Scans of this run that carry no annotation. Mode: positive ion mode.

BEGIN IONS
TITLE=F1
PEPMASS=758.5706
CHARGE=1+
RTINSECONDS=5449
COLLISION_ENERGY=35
754.5044 48
748.7823 35
740.5806 98
739.5853 67
723.7230 80
691.3798 48
553.2567 31
533.4272 46
493.4822 46
281.0783 100
END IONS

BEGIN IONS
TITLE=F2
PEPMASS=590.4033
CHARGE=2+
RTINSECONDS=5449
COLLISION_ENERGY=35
740.5251 19
696.3002 14
608.3316 15
572.7151 24
571.8644 43
537.5549 18
518.6505 100
291.2305 27
221.2048 12
198.9980 14
END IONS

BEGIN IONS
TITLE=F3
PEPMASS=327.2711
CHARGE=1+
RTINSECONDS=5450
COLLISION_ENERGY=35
311.1905 100
297.2958 5
293.2705 5
255.0811 12
253.0430 23
251.0208 11
249.2573 4
182.9199 6
171.0888 4
137.0551 5
END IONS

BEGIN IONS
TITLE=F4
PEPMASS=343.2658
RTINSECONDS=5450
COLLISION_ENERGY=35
325.8863 2
325.1749 100
307.2338 6
301.2534 2
297.1912 3
249.1793 3
175.0831 2
122.9780 4
109.0483 3
END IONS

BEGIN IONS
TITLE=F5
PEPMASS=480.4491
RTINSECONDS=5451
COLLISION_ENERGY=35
463.2846 20
462.3727 100
422.7434 31
421.8050 34
420.3889 31
408.3379 18
392.4509 32
368.3323 37
318.9965 21
267.3240 16
END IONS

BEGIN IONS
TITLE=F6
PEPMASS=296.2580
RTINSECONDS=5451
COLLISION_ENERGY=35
279.2447 100
261.1403 35
243.2040 27
233.2581 31
173.0358 2
155.9974 9
151.1214 3
148.9810 3
139.0577 3
121.0075 3
END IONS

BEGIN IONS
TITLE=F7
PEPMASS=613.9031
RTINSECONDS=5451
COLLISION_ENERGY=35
596.7028 72
595.4478 100
553.5915 43
509.5738 49
410.8176 30
351.2717 45
311.1386 40
295.1918 49
222.9749 36
221.2136 34
END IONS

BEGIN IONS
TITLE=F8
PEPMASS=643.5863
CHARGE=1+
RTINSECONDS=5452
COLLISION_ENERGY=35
626.3891 100
625.2415 100
578.7313 62
555.3571 92
552.3332 58
470.6964 92
456.2736 66
393.2968 65
391.4239 43
311.3832 72
END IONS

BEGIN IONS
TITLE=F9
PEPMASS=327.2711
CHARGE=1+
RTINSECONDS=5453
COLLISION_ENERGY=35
311.1943 100
283.2518 7
255.0981 15
252.9328 18
251.0793 17
229.1999 4
215.1040 5
197.0115 8
174.8716 6
131.0115 4
END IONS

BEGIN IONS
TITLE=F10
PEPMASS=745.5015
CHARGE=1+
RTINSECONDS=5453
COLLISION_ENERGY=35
727.2772 100
709.4699 35
708.8223 48
671.4774 79
613.5836 33
587.4288 80
575.5362 47
527.1453 46
425.3478 37
385.2426 58
END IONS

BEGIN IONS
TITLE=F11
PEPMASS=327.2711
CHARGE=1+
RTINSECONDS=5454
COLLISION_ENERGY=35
312.0707 5
311.1368 100
297.3328 7
293.1921 6
255.1963 13
252.9276 20
250.8124 10
229.1076 4
182.9998 5
180.9023 6
END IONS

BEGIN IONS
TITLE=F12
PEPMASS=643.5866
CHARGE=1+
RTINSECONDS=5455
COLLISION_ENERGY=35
625.3666 100
590.3235 59
586.2297 68
583.1221 66
481.5104 83
409.3797 72
337.2009 93
310.9380 70
309.3023 59
277.2353 60
END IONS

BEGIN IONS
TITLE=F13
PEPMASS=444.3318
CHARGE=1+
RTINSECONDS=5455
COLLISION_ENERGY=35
427.3125 100
426.6552 14
398.3842 7
395.0803 2
315.2570 2
END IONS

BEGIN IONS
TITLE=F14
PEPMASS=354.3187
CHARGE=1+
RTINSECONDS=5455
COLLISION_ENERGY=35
338.2524 2
337.3311 5
336.2300 56
331.0819 33
313.2221 100
294.9947 11
129.0191 2
111.0154 2
END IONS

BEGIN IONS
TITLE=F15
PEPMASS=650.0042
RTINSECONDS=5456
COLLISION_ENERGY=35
632.4171 49
631.4548 100
605.2216 35
603.4041 25
593.4333 33
589.5253 21
561.5830 22
549.5170 28
507.4191 24
445.1467 25
END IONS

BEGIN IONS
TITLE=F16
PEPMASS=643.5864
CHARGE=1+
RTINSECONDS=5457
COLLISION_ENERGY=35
608.4144 66
599.2123 72
583.2436 100
539.3474 64
496.4293 55
457.2578 73
449.2776 78
439.3372 59
367.0436 60
310.7218 68
END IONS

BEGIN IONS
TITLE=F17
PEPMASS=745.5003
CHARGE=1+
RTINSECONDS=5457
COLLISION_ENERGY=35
727.5823 100
713.8318 76
615.1918 37
573.5690 72
571.4621 38
557.4432 68
485.2166 32
439.4614 36
349.3051 49
237.0784 48
END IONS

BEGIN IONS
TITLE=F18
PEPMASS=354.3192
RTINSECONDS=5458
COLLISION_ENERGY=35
336.2249 70
331.0602 42
313.1751 100
294.9285 5
129.0167 3
END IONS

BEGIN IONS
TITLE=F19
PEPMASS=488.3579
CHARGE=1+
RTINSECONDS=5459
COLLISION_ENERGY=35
471.2118 100
359.1446 6
END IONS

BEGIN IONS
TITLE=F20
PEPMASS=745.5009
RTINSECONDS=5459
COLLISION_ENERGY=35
727.7462 54
727.0463 94
685.6422 94
671.6339 31
625.0469 23
573.5626 100
489.4700 30
487.6982 24
334.9325 24
311.2929 28
END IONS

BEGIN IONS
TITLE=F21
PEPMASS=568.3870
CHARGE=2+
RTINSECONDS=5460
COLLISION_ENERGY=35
992.3935 12
652.1893 16
551.3295 11
550.4004 23
537.7997 16
519.2618 13
515.8154 11
496.7440 100
452.8770 12
352.4422 29
END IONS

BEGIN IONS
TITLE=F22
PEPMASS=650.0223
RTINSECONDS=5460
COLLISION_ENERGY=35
632.5768 50
631.3811 100
593.3077 24
592.6691 19
591.5995 34
589.4110 47
475.1083 16
389.2693 17
367.3497 19
337.0909 19
END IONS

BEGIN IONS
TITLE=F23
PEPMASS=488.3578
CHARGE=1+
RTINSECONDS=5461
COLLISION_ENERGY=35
471.2388 100
359.2419 6
END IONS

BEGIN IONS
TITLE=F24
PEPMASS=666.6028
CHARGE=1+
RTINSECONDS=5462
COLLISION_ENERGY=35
649.4108 38
648.4177 100
639.5991 17
623.0871 16
609.4487 20
606.3727 16
592.4277 74
588.6270 19
476.8947 23
423.1428 17
END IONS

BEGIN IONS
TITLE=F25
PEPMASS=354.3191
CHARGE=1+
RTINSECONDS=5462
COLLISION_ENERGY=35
337.3568 3
336.2944 66
331.0529 34
313.1825 100
295.2448 6
128.9220 2
111.0170 2
END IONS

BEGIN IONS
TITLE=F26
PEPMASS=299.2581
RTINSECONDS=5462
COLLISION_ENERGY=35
282.3038 12
281.1936 100
264.0780 4
263.2639 14
257.1528 5
253.1953 6
221.1903 5
211.2687 5
189.0605 4
155.1993 5
END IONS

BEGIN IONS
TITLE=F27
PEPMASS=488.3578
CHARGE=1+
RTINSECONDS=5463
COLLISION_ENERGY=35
471.2606 100
359.2784 6
END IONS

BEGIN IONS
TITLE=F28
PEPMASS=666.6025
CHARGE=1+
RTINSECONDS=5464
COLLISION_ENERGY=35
649.2181 34
648.4671 100
631.4126 13
610.5339 13
608.5816 19
480.3687 16
459.7128 11
424.2342 16
404.7548 9
351.3387 16
END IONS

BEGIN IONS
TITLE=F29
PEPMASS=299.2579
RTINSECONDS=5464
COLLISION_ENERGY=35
283.2745 6
282.2364 11
281.1455 100
271.2857 4
264.2906 8
263.0890 15
255.1518 4
253.1453 6
241.1922 3
221.0834 4
END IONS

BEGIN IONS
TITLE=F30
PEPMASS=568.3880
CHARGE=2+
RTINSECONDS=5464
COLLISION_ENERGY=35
992.6338 8
898.2129 8
740.3567 7
550.2628 21
496.7515 100
396.6082 10
374.6367 8
370.9422 7
341.0814 10
295.6417 7
END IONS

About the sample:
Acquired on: LTQ-FT (Thermo Fisher Scientific)
Run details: a blank or control run
Dataset: LC-MS analysis of parsley
